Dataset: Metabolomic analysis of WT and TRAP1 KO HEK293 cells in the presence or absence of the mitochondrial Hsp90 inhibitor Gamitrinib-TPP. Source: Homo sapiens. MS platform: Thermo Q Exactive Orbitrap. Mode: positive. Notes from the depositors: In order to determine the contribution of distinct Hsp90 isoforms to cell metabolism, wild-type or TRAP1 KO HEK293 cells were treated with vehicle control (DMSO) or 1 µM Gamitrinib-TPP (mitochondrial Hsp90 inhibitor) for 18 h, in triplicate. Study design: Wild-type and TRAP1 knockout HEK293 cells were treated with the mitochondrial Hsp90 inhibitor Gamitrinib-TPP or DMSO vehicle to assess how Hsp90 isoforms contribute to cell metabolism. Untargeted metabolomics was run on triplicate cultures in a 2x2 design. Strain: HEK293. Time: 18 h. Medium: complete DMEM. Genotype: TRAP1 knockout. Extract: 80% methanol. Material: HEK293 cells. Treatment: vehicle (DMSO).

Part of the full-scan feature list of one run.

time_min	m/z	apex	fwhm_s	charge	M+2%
10.77	88.112	1.9e5	5	-	-
10.77	332.956	1.6e5	8	-	-
10.77	556.053	6.2e4	11	-	-
10.79	158.165	2.1e5	7	-	-
10.79	462.124	1.7e5	8	-	-
10.79	296.116	1.4e5	16	-	-
10.79	332.029	8.4e4	7	-	-
10.79	92.011	4.8e4	9	-	-
10.81	440.142	2.0e5	4	-	-
10.81	501.053	2.0e5	6	-	-
10.81	354.011	1.9e5	9	-	-
10.81	718.022	1.7e5	16	-	-
10.81	485.033	1.6e5	11	-	-
10.81	74.023	1.6e5	11	-	-
10.81	331.101	1.4e5	12	-	-
10.83	484.105	2.4e5	8	-	-
10.83	122.096	1.9e5	21	-	-
10.85	214.091	2.0e5	20	-	-
10.85	375.065	1.8e5	8	-	-
10.85	80.049	1.3e5	9	-	-
10.87	88.076	1.5e5	45	-	-
10.89	316.127	2.5e5	11	-	-
10.89	165.051	2.1e5	111	-	-
10.89	505.160	1.7e5	7	-	-
10.89	340.111	1.3e5	11	-	-
10.91	239.139	1.5e5	13	-	-
10.91	101.060	1.5e5	12	-	-
10.91	292.122	1.3e5	19	-	-
10.91	158.081	1.1e5	18	-	-
10.91	554.056	4.7e4	5	-	-
10.91	96.056	4.0e4	18	-	-
10.93	100.076	2.4e5	18	-	-
10.93	248.999	2.4e5	9	-	-
10.93	82.945	2.2e5	7	-	-
10.93	87.044	1.8e5	11	-	-
10.93	417.050	9.9e4	6	-	-
10.93	306.957	9.4e4	5	-	-
10.93	138.906	9.0e4	6	-	-
10.93	360.092	8.7e4	9	-	-
10.93	154.098	8.5e4	7	-	-
10.93	300.119	8.2e4	8	-	-
10.93	316.100	8.0e4	11	-	-
10.93	227.944	7.5e4	9	-	-
10.93	147.112	4.4e4	17	-	-
10.93	375.151	3.8e4	10	-	-
10.95	345.075	2.1e5	8	-	-
10.95	87.055	1.8e5	12	-	-
10.95	289.049	1.8e5	7	-	-
10.95	250.051	1.5e5	8	-	-
10.95	323.093	1.3e5	5	-	-
10.95	194.085	1.2e5	18	-	-
10.95	121.974	1.2e5	7	-	-
10.95	72.081	1.1e5	13	-	-
10.95	250.996	1.1e5	6	-	-
10.95	96.922	1.0e5	8	-	-
10.95	225.087	1.0e5	8	-	-
10.95	198.087	9.7e4	7	-	-
10.95	157.061	9.1e4	6	-	-
10.95	307.113	8.8e4	6	-	-
10.95	102.091	8.7e4	11	-	-
10.95	196.865	7.8e4	6	-	-
10.95	264.973	7.7e4	6	-	-
10.95	854.149	7.5e4	4	-	-
10.95	94.053	6.9e4	31	-	-
10.95	142.123	6.7e4	33	-	-
10.95	232.066	3.6e4	7	-	-
10.97	171.017	2.3e5	5	-	-
10.97	274.089	1.9e5	13	-	-
10.97	128.071	1.8e5	19	-	-
10.97	192.998	1.8e5	6	-	-
10.97	306.062	1.8e5	11	-	-
10.97	154.016	1.3e5	5	-	-
10.97	234.983	1.2e5	6	-	-
10.97	100.112	1.1e5	18	-	-
10.97	120.003	9.1e4	6	-	-
10.97	164.029	8.9e4	8	-	-
10.97	79.021	8.3e4	14	-	-
10.97	90.091	8.3e4	25	-	-
10.97	301.112	6.9e4	6	-	-
10.97	77.281	6.7e4	17	-	-
10.97	331.060	6.5e4	8	-	-
10.97	134.058	6.3e4	8	-	-
10.97	208.013	5.8e4	7	-	-
10.97	98.919	5.3e4	12	-	-
10.97	156.102	5.0e4	10	-	-
10.97	208.060	3.2e4	11	-	-
10.99	184.073	2.5e5	5	-	-
10.99	304.096	2.4e5	10	-	-
10.99	413.102	2.2e5	11	-	-
10.99	103.087	2.2e5	20	-	-
10.99	189.087	2.1e5	16	-	-
10.99	170.092	1.8e5	10	-	-
10.99	202.068	1.6e5	5	-	-
10.99	708.079	1.4e5	15	-	-
10.99	148.061	1.3e5	5	-	-
10.99	206.077	1.2e5	28	-	-
10.99	131.081	1.2e5	8	-	-
10.99	146.092	1.0e5	7	-	-
10.99	190.107	1.0e5	32	-	-
10.99	138.066	1.0e5	6	-	-
10.99	139.050	1.0e5	26	-	-
10.99	161.092	9.7e4	4	-	-
10.99	89.071	8.9e4	7	-	-
10.99	136.076	8.9e4	44	-	-
10.99	142.948	8.8e4	7	-	-
10.99	144.065	8.4e4	18	-	-
10.99	140.082	8.0e4	5	-	-
10.99	145.097	7.8e4	8	-	-
10.99	112.087	7.0e4	6	-	-
10.99	121.069	7.0e4	11	-	-
10.99	412.106	6.8e4	11	-	-
10.99	307.059	6.8e4	6	-	-
10.99	164.930	6.4e4	5	-	-
10.99	112.050	6.1e4	4	-	-
10.99	146.081	5.9e4	5	-	-
10.99	106.086	5.9e4	24	-	-
10.99	127.087	5.7e4	15	-	-
10.99	391.193	5.7e4	12	-	-
10.99	521.144	5.6e4	11	-	-
10.99	115.087	5.3e4	6	-	-
10.99	173.092	5.3e4	4	-	-
10.99	168.077	5.3e4	5	-	-
10.99	100.039	5.2e4	11	-	-
10.99	233.066	5.2e4	10	-	-
11.01	156.070	8.0e4	12	-	-
11.01	126.066	8.0e4	6	-	-
11.01	141.066	5.3e4	6	-	-
11.01	140.002	5.2e4	29	-	-
11.01	143.082	4.8e4	5	-	-
11.01	75.055	4.6e4	10	-	-
11.01	231.097	4.1e4	20	-	-
11.01	156.138	4.0e4	26	-	-
11.01	148.097	3.3e4	5	-	-
11.01	84.056	3.1e4	25	-	-
11.01	209.987	3.0e4	6	-	-
11.03	156.083	8.6e4	17	-	-
11.03	499.162	6.6e4	12	-	-
11.03	485.146	5.3e4	12	-	-
11.03	507.128	4.8e4	9	-	-
11.03	138.055	3.8e4	25	-	-
11.03	144.102	3.8e4	14	-	-
11.03	182.032	3.1e4	23	-	-
11.05	369.067	8.1e4	16	-	-
11.05	126.091	4.4e4	31	-	-
11.05	478.108	3.5e4	11	-	-
11.05	144.138	3.3e4	21	-	-
11.05	169.079	2.9e4	23	-	-
11.05	413.049	2.5e4	11	-	-
11.05	157.083	2.3e4	17	-	-
11.07	222.055	2.2e5	105	1	-
11.07	661.215	1.5e5	10	1	-
11.07	73.789	1.1e5	12	-	-
11.07	333.177	8.3e4	10	-	-
11.07	411.052	8.0e4	11	-	-
11.07	287.121	7.8e4	12	-	-
11.07	500.162	7.7e4	9	-	-
11.07	156.071	7.5e4	19	-	-
11.07	152.071	7.2e4	26	-	-
11.07	73.788	4.3e4	11	-	-
11.07	94.065	4.1e4	28	-	-
11.07	112.076	4.0e4	29	-	-
11.07	276.166	3.8e4	7	-	-
11.07	702.071	3.3e4	10	-	-
11.07	170.118	3.1e4	22	-	-
11.07	120.056	3.1e4	20	-	-
11.07	290.064	2.9e4	17	-	-
11.07	228.232	2.6e4	22	-	-
11.09	639.233	2.3e5	9	1	-
11.09	309.114	1.7e5	15	-	-
11.09	542.199	1.2e5	10	-	-
11.09	230.186	1.1e5	16	-	-
11.09	435.085	9.5e4	12	-	-
11.09	172.060	8.6e4	13	-	-
11.09	211.069	8.3e4	9	-	-
11.09	683.197	6.4e4	10	1	-
11.09	227.102	6.3e4	12	-	-
11.09	138.091	5.6e4	31	-	-
11.09	172.116	4.4e4	29	-	-
11.09	167.082	3.6e4	23	-	-
11.09	108.068	3.3e4	25	-	-
11.09	367.182	3.3e4	6	-	-
11.09	70.065	3.1e4	31	-	-
11.09	129.139	3.0e4	20	-	-
11.09	478.180	3.0e4	6	-	-
11.09	216.160	2.9e4	17	-	-
11.09	125.107	2.6e4	25	-	-
11.09	150.112	2.5e4	25	-	-
11.09	225.072	2.5e4	21	-	-
11.09	154.061	2.4e4	17	-	-
11.09	210.087	2.4e4	12	-	-
11.09	328.043	2.3e4	7	-	-
11.09	175.108	2.2e4	11	-	-
11.09	73.901	2.0e4	7	-	-
11.11	246.079	1.6e5	21	1	-
11.11	320.218	1.4e5	19	1	-
11.11	199.039	5.1e4	22	-	-
11.11	142.086	4.8e4	23	-	-
11.11	386.146	4.7e4	12	-	-
11.11	124.059	4.6e4	21	-	-
11.11	320.091	4.5e4	10	-	-
11.11	241.227	4.0e4	27	-	-
11.11	202.090	3.5e4	12	-	-
11.11	409.089	3.4e4	12	-	-
11.11	82.776	3.4e4	10	-	-
11.11	227.061	3.0e4	22	-	-
11.11	647.219	2.9e4	5	-	-
11.11	164.136	2.9e4	23	-	-
11.11	434.089	2.8e4	7	-	-
11.11	82.052	2.6e4	21	-	-
11.11	154.123	2.2e4	15	-	-
11.11	522.144	1.8e4	9	-	-
11.13	294.129	5.8e4	11	-	-
11.13	309.153	5.4e4	11	-	-
11.13	150.091	5.1e4	44	-	-
11.13	327.008	4.3e4	15	-	-
11.13	79.990	3.5e4	27	-	-
11.13	387.106	3.2e4	16	-	-
11.13	337.197	3.0e4	14	-	-
11.13	342.073	2.8e4	10	-	-
11.13	174.112	2.6e4	17	-	-
11.13	157.097	2.6e4	16	-	-
11.13	669.201	2.4e4	5	-	-
11.13	180.102	2.3e4	20	-	-
11.13	111.067	2.3e4	15	-	-
11.13	469.010	2.2e4	11	-	-
11.13	318.065	2.1e4	9	-	-
11.13	624.167	1.9e4	10	-	-
11.15	158.165	2.1e5	89	-	-
11.15	266.123	1.4e5	15	-	-
11.15	323.144	7.0e4	14	-	-
11.15	241.049	6.8e4	26	-	-
11.15	365.137	4.0e4	11	-	-
11.15	150.076	3.7e4	14	-	-
11.15	363.187	3.7e4	10	-	-
11.15	198.168	3.4e4	19	-	-
11.15	479.246	3.2e4	16	-	-
11.15	156.086	2.7e4	16	-	-
11.15	203.184	2.1e4	15	-	-
11.17	249.096	6.5e4	19	-	-
11.17	158.096	5.4e4	36	-	-
11.17	480.117	5.0e4	10	-	-
11.17	248.160	4.7e4	15	-	-
11.17	111.092	2.9e4	14	-	-
11.17	361.100	2.7e4	9	-	-
11.17	204.134	2.4e4	14	-	-
11.17	122.081	2.0e4	10	-	-
11.19	238.045	8.0e4	14	-	-
11.19	473.120	3.5e4	10	-	-
11.19	166.107	3.2e4	12	-	-
11.19	331.964	3.2e4	12	-	-
11.19	378.116	2.7e4	15	-	-
11.19	590.178	2.6e4	6	-	-
11.19	231.143	1.9e4	12	-	-
11.21	345.127	7.5e4	14	-	-
11.21	316.043	5.8e4	10	-	-
11.21	389.178	3.0e4	11	-	-
11.21	209.969	2.7e4	11	-	-
11.21	310.036	2.6e4	6	-	-
11.21	133.097	2.2e4	9	-	-
11.21	136.089	2.1e4	22	-	-
11.23	207.972	6.7e4	12	-	-
11.23	360.138	5.0e4	10	-	-
11.23	159.113	2.9e4	25	-	-
11.23	254.069	2.6e4	15	-	-
11.23	127.061	2.5e4	15	-	-
11.23	157.134	2.0e4	19	-	-
11.25	88.039	9.0e4	15	-	-
11.25	277.038	6.5e4	12	-	-
11.25	246.156	6.4e4	15	-	-
11.25	156.071	4.7e4	8	-	-
11.25	184.027	4.2e4	14	-	-
11.25	165.988	4.1e4	11	-	-
11.25	298.030	4.0e4	8	-	-
11.25	126.077	3.3e4	19	-	-
11.25	351.213	3.3e4	15	-	-
11.25	340.015	2.8e4	8	-	-
11.25	140.032	2.6e4	6	-	-
11.25	364.047	2.6e4	9	-	-
11.25	183.062	2.5e4	17	-	-
11.25	710.096	2.4e4	6	-	-
11.25	519.141	2.1e4	6	-	-
11.25	409.080	2.0e4	6	-	-
11.25	187.180	1.8e4	11	-	-
11.25	405.199	1.7e4	16	-	-
11.25	225.135	1.6e4	16	-	-
11.27	214.059	1.2e5	10	-	-
11.27	127.073	8.5e4	7	-	-
11.27	310.057	8.1e4	9	-	-
11.27	139.027	6.5e4	15	-	-
11.27	124.039	4.4e4	41	-	-
11.27	237.196	3.6e4	22	-	-
11.27	110.060	3.2e4	35	-	-
11.27	289.078	2.9e4	10	-	-
11.27	168.123	2.7e4	19	-	-
11.27	332.038	2.6e4	9	-	-
11.27	261.121	2.4e4	12	-	-
11.27	143.032	2.4e4	8	-	-
11.27	245.043	2.4e4	9	-	-
11.27	146.019	2.3e4	18	-	-
11.27	154.086	2.3e4	20	-	-
11.27	147.168	2.2e4	16	-	-
11.27	113.046	2.1e4	12	-	-
11.27	139.075	1.6e4	10	-	-
11.29	374.036	1.1e5	6	-	-
11.29	280.139	8.7e4	16	-	-
11.29	688.114	7.7e4	10	-	-
11.29	312.067	5.3e4	7	-	-
11.29	113.071	4.9e4	19	-	-
11.29	370.052	4.6e4	10	-	-
11.29	118.050	4.6e4	9	-	-
11.29	137.071	4.2e4	26	-	-
11.29	104.992	4.1e4	16	-	-
11.29	381.079	4.1e4	14	-	-
11.29	368.029	4.0e4	6	-	-
11.29	177.100	4.0e4	9	-	-
11.29	213.142	4.0e4	25	-	-
11.29	114.055	3.7e4	28	-	-
11.29	186.034	3.1e4	14	-	-
11.29	361.171	2.9e4	10	-	-
11.29	471.162	2.9e4	9	-	-
11.29	242.284	2.5e4	22	-	-
11.29	124.076	2.4e4	11	-	-
11.29	465.122	2.4e4	5	-	-
11.29	145.050	2.2e4	12	-	-
11.32	234.097	1.6e5	11	-	-
11.32	270.064	1.5e5	15	-	-
11.32	202.071	1.3e5	10	-	-
11.32	250.092	8.0e4	11	-	-
11.32	264.014	6.0e4	9	-	-
11.32	253.111	5.1e4	21	-	-
11.32	164.092	5.0e4	14	-	-
11.32	393.298	4.3e4	20	-	-
11.32	128.953	3.3e4	7	-	-
11.32	259.190	3.2e4	19	-	-
11.32	102.066	2.4e4	17	-	-
11.32	178.123	2.4e4	21	-	-
11.32	367.208	2.2e4	7	-	-
11.32	168.066	1.9e4	16	-	-
11.34	317.095	2.5e5	9	1	-
11.34	251.069	1.2e5	11	-	-
11.34	98.983	5.3e4	4	-	-
11.34	557.103	5.0e4	5	-	-
11.34	200.103	3.9e4	7	-	-
11.34	345.084	3.9e4	9	-	-
11.34	135.102	3.5e4	29	-	-
11.34	218.150	3.5e4	11	-	-
11.34	493.123	3.1e4	5	-	-
11.34	131.118	3.1e4	25	-	-
11.34	373.322	3.0e4	20	-	-
11.36	535.121	2.1e5	23	1	-
11.36	284.033	1.2e5	10	-	-
11.36	228.037	9.6e4	12	-	-
11.36	638.158	7.2e4	8	-	-
11.36	473.150	6.8e4	10	-	-
11.36	514.177	6.7e4	6	-	-
11.36	548.171	5.2e4	6	-	-
11.36	573.105	5.1e4	7	-	-
11.36	359.168	4.3e4	7	-	-
11.36	551.124	4.3e4	6	-	-
11.36	276.119	4.3e4	6	-	-
11.36	471.141	4.1e4	5	-	-
11.36	329.193	3.6e4	7	-	-
11.36	386.068	3.4e4	6	-	-
11.38	295.113	2.6e5	14	-	-
11.38	531.137	1.5e5	8	-	-
11.38	659.138	8.0e4	7	-	-
11.38	492.195	6.4e4	8	-	-
11.38	128.143	5.3e4	36	-	-
11.38	172.169	4.8e4	38	-	-
11.38	325.113	3.9e4	7	-	-
11.40	306.075	2.2e5	13	-	-
11.40	71.072	7.3e4	6	-	-
11.40	718.185	7.0e4	14	-	-
11.40	842.203	7.0e4	6	-	-
11.40	155.118	6.9e4	36	-	-
11.40	177.033	6.7e4	11	-	-
11.40	519.179	6.2e4	12	-	-
11.40	116.107	5.5e4	36	-	-
11.40	104.106	2.4e4	11	-	-
11.42	353.124	1.6e5	10	-	-
11.42	820.223	1.2e5	14	-	-
11.42	396.164	8.2e4	9	-	-
11.42	195.123	7.6e4	36	-	-
11.42	340.081	7.6e4	14	-	-
11.42	245.059	6.2e4	7	-	-
11.44	233.059	1.8e5	14	-	-
11.44	166.086	1.2e5	47	-	-
11.44	323.101	1.1e5	15	-	-
11.44	697.207	1.1e5	6	-	-
11.44	343.123	9.4e4	22	-	-
11.44	515.135	7.6e4	12	-	-
11.44	71.073	7.4e4	6	-	-
11.46	360.150	1.9e5	18	-	-
11.46	798.241	1.7e5	8	-	-
11.46	674.223	1.6e5	11	-	-
11.46	162.022	8.5e4	7	-	-
11.46	506.169	3.9e4	6	-	-
11.46	242.126	3.5e4	5	-	-
11.48	76.021	1.2e5	11	-	-
11.48	77.021	1.0e5	13	-	-
